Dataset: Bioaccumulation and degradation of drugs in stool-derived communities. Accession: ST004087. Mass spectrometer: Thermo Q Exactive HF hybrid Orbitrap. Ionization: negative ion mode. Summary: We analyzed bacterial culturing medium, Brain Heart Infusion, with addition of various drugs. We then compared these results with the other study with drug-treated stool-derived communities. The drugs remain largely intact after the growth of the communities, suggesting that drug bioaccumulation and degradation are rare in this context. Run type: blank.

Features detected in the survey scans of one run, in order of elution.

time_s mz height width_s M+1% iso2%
169 150.0614 5.9e4 2 - -
169 231.8648 5.2e4 5 - -
169 261.0420 5.0e4 2 - -
169 357.9803 5.0e4 2 - -
169 143.9514 3.7e4 5 - -
169 129.0406 3.2e4 2 - -
169 152.9964 2.8e4 6 - -
169 163.0143 2.8e4 8 - -
169 139.9983 2.6e4 4 - -
169 153.0299 2.3e4 8 - -
170 94.9941 2.3e5 7 - -
170 365.0825 1.7e5 2 - -
170 207.0230 1.5e5 3 - -
170 353.0562 1.3e5 2 - -
170 375.0383 1.3e5 2 - -
170 291.0060 1.2e5 3 - -
170 231.9872 8.4e4 2 - -
170 209.0201 6.6e4 2 - -
170 310.9648 4.4e4 2 - -
170 316.8903 4.4e4 3 - -
170 103.0028 4.3e4 5 - -
170 214.0330 4.1e4 4 - -
170 340.0820 3.8e4 2 - -
170 297.9248 3.2e4 10 - -
170 102.9370 2.2e4 6 - -
170 307.0216 1.4e5 3 - -
170 316.9769 1.2e5 3 - -
170 250.9895 9.7e4 2 - -
170 217.8537 6.3e4 18 - -
170 214.8589 3.4e4 5 - -
170 207.9309 2.8e4 7 - -
170 273.8834 2.3e4 3 - -
170 375.0095 6.8e4 2 - -
170 122.0320 2.5e4 10 - -
170 172.9408 2.3e4 5 - -
171 260.9163 1.1e5 6 - -
171 215.8766 1.1e5 7 - -
171 214.8795 5.5e4 8 - -
171 229.9008 3.7e4 4 - -
171 116.9327 3.2e4 9 - -
171 191.9318 2.7e4 4 - -
171 146.9265 2.2e4 5 - -
171 147.0113 3.1e4 5 - -
171 74.0238 3.0e4 21 - -
171 325.8621 3.0e4 3 - -
171 148.9383 2.9e4 6 - -
171 275.8879 2.9e4 5 - -
171 160.8414 2.8e4 6 - -
171 209.9189 2.6e4 2 - -
171 462.8786 2.5e4 4 - -
171 333.9381 2.5e4 3 - -
171 235.9085 2.4e4 3 - -
171 336.8579 2.4e4 2 - -
171 332.9223 2.2e4 3 - -
172 184.9155 1.5e5 6 - -
172 172.9574 1.0e5 7 - -
172 280.8985 5.6e4 3 - -
172 335.8911 4.2e4 4 - -
172 306.9191 3.1e4 3 - -
172 398.8866 2.8e4 3 - -
172 124.9543 2.7e4 7 - -
172 102.9328 2.7e4 7 - -
172 388.8417 2.6e4 4 - -
172 303.8965 2.5e4 3 - -
172 87.9244 2.4e4 6 - -
172 151.0394 2.1e4 6 - -
172 102.9560 1.6e5 5 - -
172 180.8991 1.0e5 5 - -
172 328.9040 9.8e4 6 - -
172 240.9108 7.6e4 7 - -
172 387.1146 6.2e4 2 - -
172 242.9434 5.9e4 6 - -
172 262.9119 5.2e4 5 - -
172 384.9356 4.1e4 4 - -
172 316.8746 3.7e4 4 - -
172 320.8903 3.6e4 4 - -
172 408.8233 2.9e4 6 - -
172 157.0693 2.8e4 12 - -
172 239.9029 2.6e4 4 - -
172 348.9769 2.5e4 3 - -
172 291.8962 2.3e4 5 - -
172 326.9035 1.9e5 5 - -
172 316.9480 1.2e5 4 - -
172 394.8910 9.5e4 5 - -
172 207.9183 6.3e4 6 - -
172 100.9150 4.9e4 9 - -
172 396.8916 4.6e4 3 - -
172 121.9432 4.4e4 5 - -
172 170.8327 4.2e4 4 - -
172 280.9892 4.2e4 5 - -
172 136.9091 4.1e4 4 - -
172 168.8357 3.4e4 3 - -
172 92.9273 2.7e4 5 - -
172 312.8864 2.5e4 6 - -
172 164.0337 2.4e4 4 - -
172 346.0558 2.2e4 1 - -
172 156.9748 2.2e4 5 - -
173 119.9462 1.4e5 5 - -
173 180.0661 3.8e4 19 - -
173 330.8993 3.5e4 4 - -
173 84.9898 3.0e4 7 - -
173 198.9662 2.9e4 4 - -
173 170.8703 2.8e4 4 - -
173 162.8385 2.7e4 4 - -
173 310.9311 2.7e4 5 - -
173 160.0609 2.4e4 9 - -
173 285.9088 2.2e4 4 - -
173 337.0297 2.1e4 4 - -
173 112.9622 2.0e5 8 - -
173 104.9530 5.7e4 4 - -
173 275.9060 3.1e4 3 - -
173 248.8870 3.0e4 3 - -
173 137.8911 3.0e4 5 - -
173 221.0817 2.8e4 10 - -
173 68.9843 2.6e4 19 - -
173 140.9854 1.1e5 10 - -
173 112.9801 7.3e4 4 - -
173 218.9632 5.2e4 5 - -
173 182.8961 3.2e4 4 - -
173 312.9266 3.1e4 4 - -
174 322.9141 6.7e4 4 - -
174 321.0181 2.9e4 11 - -
174 402.8575 2.7e4 3 - -
174 338.8593 2.5e4 6 - -
174 169.0865 2.4e4 4 - -
174 289.9368 2.3e4 3 - -
174 390.9015 2.2e4 5 - -
174 304.8749 4.2e4 8 - -
174 173.0926 2.4e4 4 - -
174 257.0055 2.2e4 8 - -
174 194.8998 2.1e4 3 - -
174 152.9039 4.0e4 5 - -
174 200.0173 3.9e4 3 - -
174 221.9994 3.0e4 3 - -
174 244.8977 2.6e4 4 - -
174 251.9891 4.7e4 2 - -
174 318.8020 2.7e4 3 - -
175 254.9265 1.4e5 6 - -
175 332.8696 1.2e5 6 - -
175 226.9783 7.7e4 13 - -
175 161.9130 6.7e4 21 - -
175 222.9155 3.8e4 5 - -
175 281.8723 3.8e4 5 - -
175 186.8652 3.3e4 4 - -
175 164.0346 3.2e4 6 - -
175 115.0028 2.7e4 14 - -
175 296.8716 2.5e4 3 - -
175 231.8846 2.4e4 3 - -
175 156.8998 2.4e4 3 - -
175 162.9818 2.2e4 7 - -
175 154.9276 1.5e5 7 - -
175 236.8873 9.7e4 5 - -
175 300.9320 5.4e4 6 - -
175 338.8355 4.5e4 3 - -
175 400.8568 4.3e4 4 - -
175 153.8680 4.0e4 3 - -
175 318.8535 3.8e4 3 - -
175 368.8249 3.4e4 2 - -
175 180.9305 3.3e4 6 - -
175 374.8854 3.3e4 2 - -
175 406.8231 3.2e4 3 - -
175 229.9158 2.8e4 6 - -
175 356.8463 2.8e4 3 - -
175 266.9055 2.5e4 4 - -
175 340.8357 2.5e4 3 - -
175 116.9209 1.9e5 2 - -
175 264.8821 1.9e5 5 - -
175 294.8715 1.0e5 3 - -
175 352.9035 8.5e4 4 - -
175 301.9061 4.0e4 3 - -
175 296.8200 3.8e4 3 - -
175 188.9812 2.9e4 2 - -
175 348.8435 2.8e4 2 - -
175 316.8898 2.8e4 5 - -
175 274.8872 2.6e4 2 - -
175 98.9724 2.6e4 8 - -
175 224.9627 2.5e4 7 - -
176 181.9467 2.2e5 6 - -
176 284.9161 2.0e5 3 - -
176 336.8876 1.9e5 2 - -
176 316.8536 1.8e5 3 - -
176 198.9175 9.9e4 3 - -
176 237.8975 9.3e4 7 - -
176 292.9237 9.2e4 2 - -
176 434.8646 9.1e4 2 - -
176 412.8827 8.1e4 2 - -
176 197.8946 7.7e4 3 - -
176 179.8916 7.5e4 2 - -
176 178.8837 6.1e4 4 - -
176 242.8999 5.7e4 4 - -
176 310.9788 5.6e4 4 - -
176 170.9905 5.6e4 5 - -
176 404.8752 5.1e4 1 - -
176 436.8128 4.9e4 2 - -
176 208.9465 4.9e4 3 - -
176 174.9465 4.9e4 3 - -
176 305.8852 4.9e4 7 - -
176 384.8411 4.6e4 3 - -
176 346.8428 4.6e4 2 - -
176 456.8470 4.3e4 3 - -
176 202.9970 4.1e4 4 - -
176 311.8513 3.9e4 2 - -
176 156.9247 3.9e4 5 - -
176 254.8532 3.4e4 4 - -
176 173.9651 3.4e4 5 - -
176 362.0511 3.4e4 2 - -
176 235.0035 3.2e4 6 - -
176 142.9744 3.2e4 6 - -
176 249.9346 3.1e4 3 - -
176 284.8426 2.8e4 3 - -
176 426.8573 2.2e4 1 - -
176 186.9383 2.1e4 3 - -
176 210.9622 2.1e5 2 - -
176 310.8874 5.1e4 4 - -
176 334.8700 4.9e4 5 - -
176 185.0063 4.8e4 4 - -
176 414.8310 3.8e4 2 - -
176 185.9469 3.4e4 4 - -
176 248.9095 2.8e4 4 - -
176 271.0215 2.4e4 11 - -
176 243.1714 2.4e4 5 - -
176 205.0089 2.4e4 12 - -
176 152.9963 2.2e4 2 - -
176 159.9647 6.9e4 4 - -
176 474.0794 4.3e4 2 - -
176 518.0438 3.7e4 2 - -
176 112.9912 3.3e4 15 - -
176 173.0087 3.0e4 4 - -
176 267.0098 2.2e4 6 - -
177 394.0662 6.5e4 2 - -
177 496.0617 5.1e4 3 - -
177 378.0504 4.3e4 2 - -
177 241.0919 3.8e4 3 - -
177 341.1210 3.0e4 2 - -
177 178.1353 2.8e4 2 - -
177 173.1039 2.1e5 3 - -
177 316.1234 1.9e5 2 - -
177 362.8756 1.3e5 4 26 -
177 361.3043 1.2e5 2 - -
177 154.0615 1.2e5 4 - -
177 368.0947 1.2e5 2 - -
177 111.0079 1.2e5 4 - -
177 133.0134 1.1e5 3 - -
177 383.2861 8.5e4 2 - -
177 376.1025 7.8e4 3 - -
177 459.2811 7.3e4 2 - -
177 265.1260 7.2e4 2 - -
177 326.0792 7.1e4 2 - -
177 294.1415 7.0e4 2 - -
177 407.3095 7.0e4 2 - -
177 277.1189 6.5e4 2 - -
177 280.0736 6.5e4 2 - -
177 181.1449 6.2e4 2 - -
177 238.1070 6.1e4 2 - -
177 320.0662 5.7e4 3 - -
177 137.1195 5.0e4 2 - -
177 328.0793 4.2e4 2 - -
177 579.2403 4.1e4 2 - -
177 226.1536 3.9e4 2 - -
177 172.9102 3.5e4 4 - -
177 557.2582 3.4e4 2 - -
177 355.0201 3.4e4 4 - -
177 103.0028 3.3e4 6 - -
177 163.1212 3.1e4 2 - -
177 282.0736 3.1e4 2 - -
177 271.0815 3.1e4 2 - -
177 142.9811 2.4e4 7 - -
177 163.0243 2.4e4 3 - -
177 349.0132 2.3e4 2 - -
177 129.0298 2.3e4 4 - -
177 281.0253 2.2e4 7 - -
177 293.0633 2.2e4 3 - -
178 114.9333 2.4e5 10 - -
178 147.0292 2.2e5 3 - -
178 398.0845 1.3e5 2 - -
178 88.9871 1.3e5 6 - -
178 247.1295 1.1e5 2 - -
178 243.1438 7.4e4 2 - -
178 420.0667 7.0e4 2 - -
178 357.1373 4.9e4 2 - -
178 434.2289 4.7e4 2 - -
178 299.1009 4.6e4 3 - -
178 132.9456 4.5e4 4 - -
178 384.1107 4.3e4 2 - -
178 323.0138 3.3e4 11 - -
178 435.0532 3.1e4 2 - -
178 94.0289 2.9e4 3 - -
178 231.8690 2.5e4 5 - -
178 208.9731 2.5e4 6 - -
178 190.0504 2.3e4 4 - -
178 436.0821 2.2e4 2 - -
178 109.0399 2.2e4 6 - -
178 221.1357 2.3e5 2 - -
178 340.0821 2.1e5 2 - -
178 351.0505 1.2e5 2 - -
178 286.9509 1.0e5 3 - -
178 236.0710 7.9e4 1 - -
178 367.0663 7.8e4 3 - -
178 407.2291 6.8e4 1 - -
178 253.0738 5.6e4 2 - -
178 436.2294 4.3e4 2 - -
178 283.1062 4.1e4 1 - -
178 403.0215 3.3e4 2 - -
178 373.0102 2.9e4 2 - -
178 333.0182 2.6e4 15 - -
178 255.0263 2.4e4 14 - -
178 143.0706 2.3e4 14 - -
178 289.1234 1.1e5 2 - -
178 477.2172 6.2e4 2 - -
178 411.2250 6.0e4 2 - -
178 419.0363 3.5e4 3 - -
178 289.0501 3.4e4 1 - -
178 61.9786 3.2e4 9 - -
178 529.1883 3.1e4 1 - -
178 234.1579 3.0e4 10 - -
178 149.0072 2.9e4 3 - -
178 186.0767 2.8e4 13 - -
178 165.0188 2.4e4 10 - -
178 171.0068 2.3e4 24 - -
179 87.0079 1.7e5 27 - -
179 303.0747 1.3e5 2 - -
179 409.2295 1.2e5 2 - -
179 307.0454 5.8e4 2 - -
179 371.0618 4.9e4 2 - -
179 353.0508 4.8e4 2 - -
179 405.0223 4.6e4 2 - -
179 274.8910 3.6e4 4 - -
179 343.0215 3.2e4 3 - -
179 157.0500 2.6e4 13 - -
179 144.8910 2.4e4 12 - -
179 373.0323 2.2e4 1 - -
179 156.0295 2.2e4 3 - -
179 369.0669 1.2e5 3 - -
179 375.0321 4.1e4 1 - -
179 437.0542 4.1e4 3 - -
179 61.9967 2.8e4 2 - -
179 159.0850 2.7e4 19 - -
179 154.0139 2.1e4 4 - -
179 115.8978 4.3e4 10 - -
179 161.9347 2.4e4 8 - -
180 260.9164 2.4e5 5 - -
180 90.9327 2.1e5 4 - -
180 148.9181 1.8e5 4 - -
180 342.8550 9.2e4 3 - -
180 102.9327 8.9e4 4 - -
180 200.8899 8.6e4 4 - -
180 92.9281 7.7e4 4 - -
180 89.9248 7.6e4 4 - -
180 148.9383 7.4e4 4 - -
180 268.8778 5.8e4 4 - -
180 392.8378 5.0e4 3 - -
180 196.9214 3.9e4 3 - -
180 150.9156 3.3e4 4 - -
180 150.9337 3.3e4 3 - -
180 410.8419 3.2e4 2 - -
180 322.8867 3.0e4 5 - -
180 197.9090 2.9e4 9 - -
180 130.9918 2.5e4 25 - -
180 214.9104 2.5e4 2 - -
180 344.8513 2.5e4 2 - -
180 215.8845 2.3e4 4 - -
180 198.8944 2.1e5 4 - -
180 266.8824 1.4e5 5 - -
180 340.8601 1.2e5 3 - -
180 262.9119 1.1e5 4 - -
180 154.9043 9.5e4 4 - -
180 334.8699 6.5e4 4 - -
180 156.8997 5.3e4 3 - -
180 218.8533 5.0e4 5 - -
180 390.8418 4.7e4 3 - -
180 408.8462 4.6e4 3 - -
180 104.9281 4.2e4 2 - -
180 336.8652 4.2e4 3 - -
180 91.9203 4.0e4 3 - -
180 346.8252 3.7e4 3 - -
180 296.8714 3.6e4 2 - -
180 286.8414 3.4e4 4 - -
180 344.8248 3.3e4 3 - -
180 136.8938 3.3e4 7 - -
180 298.8200 3.1e4 5 - -
180 348.8208 3.0e4 3 - -
180 277.9064 2.7e4 2 - -
180 414.8130 2.7e4 2 - -
180 175.9240 2.2e4 8 - -
180 234.8720 2.2e4 4 - -
181 328.9039 1.3e5 5 - -
181 388.8419 5.7e4 3 - -
181 163.9129 2.8e4 3 - -
181 312.8875 2.7e4 5 - -
181 292.9449 2.5e4 5 - -
181 237.8711 2.4e4 6 - -
181 330.8993 6.4e4 5 - -
181 396.8911 4.7e4 5 - -
181 174.8634 3.9e4 5 - -
181 188.8656 3.0e4 5 - -
181 476.8329 2.3e4 3 - -
181 318.8537 3.7e4 5 - -
181 406.8466 2.9e4 14 - -
181 211.9141 2.7e4 6 - -
181 478.8298 2.5e4 2 - -
